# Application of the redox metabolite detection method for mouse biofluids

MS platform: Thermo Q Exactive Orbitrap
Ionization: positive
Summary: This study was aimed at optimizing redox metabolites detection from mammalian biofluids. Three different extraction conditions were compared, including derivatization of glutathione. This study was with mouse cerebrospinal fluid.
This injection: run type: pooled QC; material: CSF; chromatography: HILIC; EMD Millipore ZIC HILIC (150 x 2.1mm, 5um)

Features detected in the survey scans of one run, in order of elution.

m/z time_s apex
298.187 752 1.8e4
252.159 752 1.8e4
438.378 752 1.7e4
182.009 752 1.7e4
178.903 752 1.3e4
221.138 752 1.3e4
186.149 754 2.4e4
148.025 754 1.9e4
125.060 754 1.6e4
157.133 756 2.9e4
368.424 756 2.0e4
120.024 756 1.9e4
235.154 756 1.8e4
126.091 756 1.8e4
173.117 756 1.7e4
163.112 756 1.6e4
448.349 756 1.5e4
225.196 758 2.4e4
138.091 758 2.3e4
327.077 758 2.1e4
203.183 758 2.0e4
278.268 758 1.9e4
185.092 758 1.7e4
102.013 758 1.4e4
180.044 761 3.1e4
215.164 761 2.5e4
261.946 761 2.3e4
312.167 761 1.7e4
247.226 761 1.5e4
140.107 761 1.4e4
191.128 761 1.3e4
322.909 763 4.0e4
332.005 763 2.5e4
196.105 763 2.3e4
83.060 763 2.3e4
188.129 763 2.2e4
214.180 763 2.1e4
200.172 763 1.7e4
550.217 763 1.5e4
157.086 763 1.3e4
308.279 763 1.3e4
116.053 765 2.6e4
173.165 765 2.4e4
316.187 765 2.2e4
539.162 765 2.1e4
116.016 765 2.0e4
202.933 765 1.8e4
158.118 765 1.8e4
405.299 765 1.6e4
125.038 767 1.9e4
340.882 767 1.8e4
137.025 767 1.6e4
178.903 767 1.4e4
302.868 767 1.2e4
190.050 769 2.6e4
183.138 769 2.1e4
177.112 769 2.1e4
79.021 769 1.9e4
311.944 769 1.8e4
87.044 769 1.6e4
133.097 769 1.6e4
120.089 771 2.1e4
378.900 771 2.0e4
187.133 771 1.9e4
211.952 771 1.8e4
182.009 771 1.6e4
117.102 771 1.5e4
131.107 771 1.0e4
116.071 774 3.3e4
344.891 774 2.3e4
182.024 774 1.9e4
261.946 774 1.7e4
156.102 774 1.7e4
221.074 774 1.7e4
218.936 774 1.7e4
294.227 776 2.6e4
241.154 776 1.7e4
200.172 776 1.7e4
179.128 776 1.5e4
99.055 776 1.3e4
215.164 778 3.3e4
197.008 778 3.0e4
572.487 778 2.7e4
316.188 778 2.2e4
760.217 778 1.9e4
154.086 778 1.9e4
173.165 778 1.9e4
435.300 778 1.9e4
374.856 778 1.8e4
191.128 778 1.7e4
488.357 778 1.6e4
90.091 778 1.6e4
400.886 778 1.6e4
155.047 778 1.4e4
362.897 778 1.3e4
237.169 780 2.6e4
521.380 780 2.5e4
239.127 780 2.4e4
261.120 780 2.4e4
252.123 780 2.3e4
